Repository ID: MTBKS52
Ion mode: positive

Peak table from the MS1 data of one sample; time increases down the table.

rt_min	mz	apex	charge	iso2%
3.65	467.125	6.0e1	-	-
3.66	449.111	5.9e1	-	-
3.67	452.176	5.2e1	-	-
3.67	449.115	5.2e1	-	-
3.67	453.188	1.4e1	-	-
3.67	369.129	1.4e1	-	-
3.69	113.967	5.4e1	-	-
3.69	147.048	4.5e1	-	-
3.69	263.144	2.9e1	-	-
3.69	110.021	1.3e1	-	-
3.70	111.021	2.1e1	-	-
3.70	185.980	1.4e1	-	-
3.72	128.956	2.7e1	-	-
3.74	158.965	6.3e1	-	-
3.74	130.968	2.9e1	-	-
3.74	102.094	2.6e1	-	-
3.75	128.953	2.8e1	-	-
3.75	451.131	1.4e1	-	-
3.76	185.993	1.2e1	-	-
3.77	597.162	5.8e1	-	-
3.77	452.171	4.7e1	-	-
3.77	159.108	1.1e1	-	-
3.78	603.137	5.5e1	-	-
3.79	585.540	5.8e1	-	-
3.79	1795.380	5.5e1	-	-
3.79	1213.204	2.2e1	-	-
3.79	609.610	2.1e1	-	-
3.80	318.043	2.6e1	-	-
3.80	1184.276	1.7e1	-	-
3.81	680.073	5.2e1	-	-
3.81	600.128	2.1e1	-	-
3.81	461.118	1.9e1	-	-
3.81	318.206	1.6e1	-	-
3.81	651.109	1.5e1	-	-
3.81	158.006	1.4e1	-	-
3.81	177.057	1.4e1	-	-
3.85	1163.316	6.2e1	-	-
3.85	619.113	2.7e1	-	-
3.85	339.551	1.6e1	-	-
3.86	1217.227	2.8e1	-	-
3.86	207.141	5.4e1	-	-
3.86	601.129	2.0e1	-	-
3.86	580.641	1.9e1	-	-
3.87	600.115	4.9e1	2	-
3.87	441.125	1.6e1	-	-
3.87	605.134	1.2e1	-	-
3.87	425.178	1.1e1	-	-
3.88	330.557	1.3e1	-	-
3.88	263.140	1.1e1	-	-
3.90	155.002	1.7e1	-	-
3.92	227.169	2.1e1	-	-
3.92	710.087	1.2e1	-	-
3.92	1832.485	4.8e1	-	-
3.92	545.039	2.6e1	-	-
3.92	1245.266	1.8e1	-	-
3.92	663.081	1.7e1	-	-
3.93	633.146	6.3e1	-	-
3.93	667.092	4.8e1	-	-
3.93	662.082	2.4e1	-	-
3.94	333.045	3.5e1	-	-
3.95	787.218	5.7e1	-	-
3.95	332.216	1.5e1	-	-
3.96	112.019	1.1e1	-	-
3.97	186.964	2.5e1	-	-
3.98	338.065	2.1e1	-	-
3.99	158.966	6.1e1	-	-
3.99	113.967	5.2e1	-	-
3.99	128.957	2.6e1	-	-
3.99	155.005	2.1e1	-	-
3.99	158.007	1.5e1	-	-
3.99	201.006	1.1e1	-	-
4.00	582.155	6.3e1	1	-
4.00	355.074	2.5e1	-	-
4.01	128.952	2.7e1	-	-
4.01	102.092	2.1e1	-	-
4.02	191.145	5.5e1	-	-
4.02	207.142	5.3e1	-	-
4.03	442.128	5.0e1	-	-
4.03	357.124	2.8e1	-	-
4.03	272.115	5.2e1	-	-
4.03	155.000	1.7e1	-	-
4.04	619.086	5.8e1	-	-
4.04	665.087	5.3e1	1	-
4.04	432.295	1.7e1	-	-
4.05	587.142	6.4e1	-	-
4.05	1151.288	3.5e1	-	-
4.05	445.118	3.5e1	-	-
4.07	1750.396	3.6e1	-	-
4.08	1297.192	3.6e1	-	-
4.08	925.215	2.8e1	-	-
4.08	1070.125	2.7e1	-	-
4.09	597.168	1.4e1	-	-
4.09	735.081	1.2e1	-	-
4.10	436.019	3.6e1	-	-
4.11	581.149	4.2e1	-	-
4.11	322.181	3.1e1	-	-
4.11	592.259	3.0e1	-	-
4.12	158.961	4.7e1	-	-
4.12	481.104	2.4e1	-	-
4.12	197.128	1.1e1	-	-
4.13	691.650	2.8e1	-	-
4.13	111.022	2.1e1	-	-
4.13	471.087	1.4e1	-	-
4.14	1066.180	1.4e1	-	-
4.14	567.535	4.1e1	-	-
4.15	619.078	5.3e1	-	-
4.15	591.616	4.0e1	-	-
4.15	1748.388	3.2e1	-	-
4.16	1747.361	5.1e1	-	-
4.16	610.267	4.5e1	-	-
4.16	1151.286	3.2e1	-	-
4.16	445.116	2.7e1	-	-
4.16	665.085	2.6e1	-	-
4.16	584.133	2.5e1	-	-
4.16	549.165	2.5e1	-	-
4.17	568.786	3.2e1	-	-
4.17	665.074	3.0e1	1	-
4.17	594.119	2.3e1	-	-
4.18	129.133	1.3e1	-	-
4.19	335.144	2.8e1	-	-
4.20	598.181	4.2e1	-	-
4.20	177.055	2.8e1	-	-
4.20	158.007	1.5e1	-	-
4.21	113.963	3.5e1	-	-
4.21	130.971	2.8e1	-	-
4.21	154.995	1.6e1	-	-
4.22	111.019	2.3e1	-	-
4.22	613.142	1.9e1	-	-
4.22	692.370	1.8e1	-	-
4.22	607.130	1.7e1	-	-
4.23	757.228	2.8e1	-	-
4.23	128.954	2.6e1	-	-
4.24	186.955	2.4e1	-	-
4.24	801.255	1.4e1	-	-
4.25	169.051	2.2e1	-	-
4.28	617.151	5.9e1	-	-
4.28	595.743	3.7e1	-	-
4.28	1212.297	2.3e1	-	-
4.29	651.093	5.3e1	-	-
4.29	614.142	1.7e1	-	-
4.30	1227.295	1.7e1	-	-
4.30	619.155	1.4e1	-	-
4.30	536.231	4.8e1	-	-
4.31	918.373	1.8e1	-	-
4.32	577.156	5.0e1	-	-
4.33	158.966	4.8e1	-	-
4.33	817.219	3.4e1	-	-
4.34	535.140	2.9e1	-	-
4.34	128.956	2.7e1	-	-
4.35	611.171	5.2e1	-	-
4.35	128.953	2.7e1	-	-
4.35	593.157	3.3e1	-	-
4.35	158.010	1.3e1	-	-
4.38	811.123	6.3e1	-	-
4.38	105.036	5.1e1	-	-
4.38	518.227	3.5e1	-	-
4.38	542.221	2.6e1	-	-
4.39	337.065	5.7e1	-	-
4.39	755.187	5.6e1	-	-
4.39	771.216	5.3e1	-	-
4.40	597.169	5.6e1	-	-
4.41	623.125	3.3e1	-	-
4.41	320.077	2.0e1	-	-
4.42	840.123	4.7e1	-	-
4.42	1302.251	4.5e1	-	-
4.42	1465.304	3.5e1	-	-
4.42	802.202	3.0e1	1	-
4.42	803.188	2.3e1	-	-
4.42	177.054	1.3e1	-	-
4.43	219.103	6.3e1	-	-
4.43	651.622	2.4e1	-	-
4.43	753.036	1.7e1	-	-
4.44	540.252	1.7e1	-	-
4.45	804.104	3.8e1	3	-
4.46	578.151	1.1e1	-	-
4.47	611.163	6.1e1	-	-
4.48	736.749	5.4e1	3	-
4.48	580.173	3.2e1	-	-
4.48	130.970	2.9e1	-	-
4.48	737.741	2.6e1	-	-
4.48	102.094	2.5e1	-	-
4.51	158.963	5.7e1	-	-
4.51	772.214	2.8e1	-	-
4.51	515.577	1.1e1	-	-
4.52	803.226	2.2e1	-	-
4.52	331.086	1.3e1	-	-
4.52	682.141	5.8e1	-	-
4.52	566.156	2.6e1	-	-
4.52	777.101	2.5e1	-	-
4.52	186.957	2.3e1	-	-
4.53	332.222	5.4e1	-	-
4.53	668.116	1.5e1	-	-
4.54	130.006	1.1e1	-	-
4.55	564.355	2.4e1	-	-
4.55	110.018	1.5e1	-	-
4.56	155.009	2.2e1	-	-
4.56	756.329	2.0e1	-	-
4.57	130.967	2.5e1	-	-
4.57	772.049	1.7e1	-	-
4.57	158.965	6.2e1	-	-
4.59	130.971	2.9e1	-	-
4.59	536.232	2.0e1	-	-
4.59	597.185	1.8e1	-	-
4.62	115.965	1.1e1	-	-
4.64	578.165	3.1e1	-	-
4.64	554.225	2.2e1	-	-
4.64	114.973	1.3e1	-	-
4.65	543.192	4.8e1	-	-
4.65	137.062	4.5e1	-	-
4.65	158.006	1.2e1	-	-
4.68	148.051	3.8e1	-	-
4.68	578.151	3.1e1	-	-
4.68	667.182	1.2e1	-	-
4.69	332.159	3.4e1	-	-
4.70	851.288	2.0e1	-	-
4.71	110.018	1.1e1	-	-
4.73	186.960	1.7e1	-	-
4.73	201.009	1.4e1	-	-
4.74	130.967	3.2e1	-	-
4.74	831.227	5.5e1	-	-
4.75	158.964	6.4e1	-	-
4.75	963.294	1.4e1	-	-
4.77	416.011	1.3e1	-	-
4.78	145.936	1.2e1	-	-
4.79	625.177	2.4e1	-	-
4.79	787.214	2.7e1	-	-
4.79	447.232	2.6e1	-	-
4.79	201.009	1.3e1	-	-
4.80	578.171	3.1e1	-	-
4.80	487.217	2.5e1	-	-
4.81	207.066	3.1e1	-	-
4.83	158.008	1.7e1	-	-
4.84	165.056	6.1e1	-	-
4.84	334.988	1.9e1	-	-
4.84	933.270	1.6e1	-	-
4.85	855.142	5.7e1	-	-
4.85	857.155	1.6e1	-	-
4.85	679.102	1.5e1	-	-
4.85	795.128	5.7e1	-	-
4.85	806.212	2.7e1	-	-
4.85	802.610	2.5e1	-	-
4.85	1564.322	2.5e1	-	-
4.85	815.201	2.1e1	-	-
4.85	211.136	2.0e1	-	-
4.86	794.140	6.2e1	-	-
4.86	1511.418	5.9e1	-	-
4.86	775.381	4.5e1	-	-
4.86	1293.354	4.4e1	-	-
4.86	1596.355	3.7e1	-	-
4.86	813.181	3.0e1	-	-
4.86	798.682	2.8e1	2	-
4.88	793.198	5.5e1	-	-
4.88	1594.361	4.5e1	-	-
4.88	798.166	4.4e1	-	-
4.88	648.077	2.6e1	-	-
4.88	566.155	1.5e1	-	-
4.88	819.213	1.3e1	-	-
4.89	770.211	5.8e1	-	-
4.89	413.070	3.1e1	-	-
4.89	788.215	1.1e1	-	-
4.90	414.076	2.4e1	-	-
4.90	341.146	1.3e1	-	-
4.90	579.177	1.3e1	-	-
4.91	463.121	4.2e1	-	-
4.93	321.058	3.2e1	-	-
4.93	851.260	3.2e1	-	-
4.93	578.152	3.1e1	-	-
4.94	789.141	1.6e1	-	-
4.94	110.017	1.4e1	-	-
4.95	158.965	6.0e1	-	-
4.95	624.281	4.2e1	-	-
4.95	514.154	1.9e1	-	-
4.96	130.971	2.5e1	-	-
4.96	568.183	3.4e1	-	-
4.96	251.186	1.6e1	-	-
4.97	128.952	3.7e1	-	-
4.99	113.966	5.6e1	-	-
4.99	185.988	1.4e1	-	-
4.99	130.006	1.2e1	-	-
5.00	700.187	5.4e1	-	-
5.01	831.255	2.7e1	-	-
5.01	186.960	2.1e1	-	-
5.01	115.965	1.2e1	-	-
5.02	569.323	6.2e1	2	-
5.03	209.159	5.7e1	-	-
5.04	331.084	4.1e1	-	-
5.04	596.288	3.7e1	-	-
5.04	155.001	3.0e1	-	-
5.06	158.963	6.4e1	-	-
5.07	341.134	1.2e1	-	-
5.07	186.956	2.8e1	-	-
5.08	596.157	2.5e1	-	-
5.09	113.968	5.6e1	-	-
5.09	130.968	3.9e1	-	-
5.09	112.016	2.3e1	-	-
5.10	177.060	1.4e1	-	-
5.11	102.093	2.2e1	-	-
5.11	182.983	1.5e1	-	-
5.12	447.193	4.4e1	-	-
5.12	145.049	1.3e1	-	-
5.12	552.260	3.7e1	-	-
5.12	155.004	2.9e1	-	-
5.12	201.017	1.4e1	-	-
5.13	552.246	4.1e1	-	-
5.13	596.169	3.1e1	-	-
5.14	393.199	3.9e1	-	-
5.15	788.215	3.9e1	-	-
5.18	640.210	3.9e1	-	-
5.18	799.181	3.7e1	-	-
5.18	158.006	1.7e1	-	-
5.18	110.020	1.6e1	-	-
5.18	775.256	1.2e1	-	-
5.18	128.954	4.2e1	-	-
5.19	433.116	5.2e1	-	-
5.19	655.188	4.2e1	-	-
5.19	186.961	3.0e1	-	-
5.20	601.187	3.8e1	-	-
5.20	433.254	1.3e1	-	-
5.21	341.150	2.1e1	-	-
5.21	185.989	1.2e1	-	-
5.22	191.146	5.7e1	-	-
5.22	371.207	4.6e1	-	-
5.22	130.971	3.0e1	-	-
5.22	757.214	1.7e1	-	-
5.23	401.167	5.0e1	-	-
5.23	579.148	1.1e1	-	-
5.23	801.234	2.6e1	-	-
5.23	762.275	1.3e1	-	-
5.24	355.104	2.8e1	-	-
5.25	112.020	1.3e1	-	-
5.27	186.955	2.0e1	-	-
5.28	731.245	1.6e1	-	-
5.29	766.313	1.7e1	-	-
5.29	592.059	5.6e1	-	-
5.29	494.706	5.4e1	-	-
5.29	1017.261	2.9e1	-	-
5.29	541.124	2.3e1	-	-
5.29	526.118	1.3e1	-	-
5.30	525.129	4.9e1	-	-
5.30	1531.301	4.7e1	-	-
5.30	1249.326	1.6e1	-	-
5.31	955.247	6.1e1	-	-
5.31	757.198	5.1e1	1	-
5.31	215.188	4.2e1	-	-
5.31	469.052	3.5e1	-	-
5.31	999.244	3.2e1	-	-
5.31	689.213	2.0e1	-	-
5.33	799.172	1.4e1	-	-
5.33	112.021	1.1e1	-	-
5.34	845.220	2.9e1	-	-
5.34	209.153	2.8e1	-	-
5.34	137.099	4.1e1	-	-
5.35	410.185	1.5e1	-	-
5.35	201.011	1.3e1	-	-
5.38	521.233	2.0e1	-	-
5.39	158.964	6.3e1	-	-
5.39	111.019	4.6e1	-	-
5.39	836.254	2.0e1	-	-
5.39	815.201	1.4e1	-	-
5.39	185.114	1.2e1	-	-
5.40	182.988	1.9e1	-	-
5.40	100.508	1.4e1	-	-
5.41	128.953	4.1e1	-	-
5.41	158.003	2.5e1	-	-
5.41	110.018	1.5e1	-	-
5.41	867.277	1.5e1	-	-
5.42	520.238	4.9e1	-	-
5.42	130.970	3.7e1	-	-
5.42	347.082	2.6e1	-	-
5.45	776.203	1.5e1	-	-
5.45	660.200	5.5e1	-	-
5.47	392.252	1.9e1	-	-
5.49	741.203	2.4e1	-	-
5.50	130.968	3.2e1	-	-
5.50	115.968	1.1e1	-	-
5.52	771.219	5.4e1	-	-
5.52	671.209	4.7e1	-	-
5.52	747.214	3.0e1	-	-
5.52	514.157	2.8e1	-	-
5.53	756.243	2.3e1	-	-
5.53	158.002	2.2e1	-	-
5.53	760.216	1.8e1	-	-
5.53	823.254	1.3e1	-	-
5.54	755.261	5.1e1	-	-
5.55	154.998	3.3e1	-	-
5.56	803.214	1.7e1	-	-
5.56	128.954	3.7e1	-	-
5.57	433.244	4.4e1	-	-
5.57	271.190	2.8e1	-	-
5.58	677.212	1.3e1	-	-
5.58	299.241	1.2e1	-	-
5.60	100.508	1.2e1	-	-
5.61	130.968	4.2e1	-	-
5.61	186.961	2.7e1	-	-
5.61	111.987	1.6e1	-	-
5.61	114.970	1.1e1	-	-
5.61	787.260	1.7e1	-	-
5.61	158.008	1.2e1	-	-
5.64	201.013	1.9e1	-	-
5.64	829.186	1.2e1	-	-
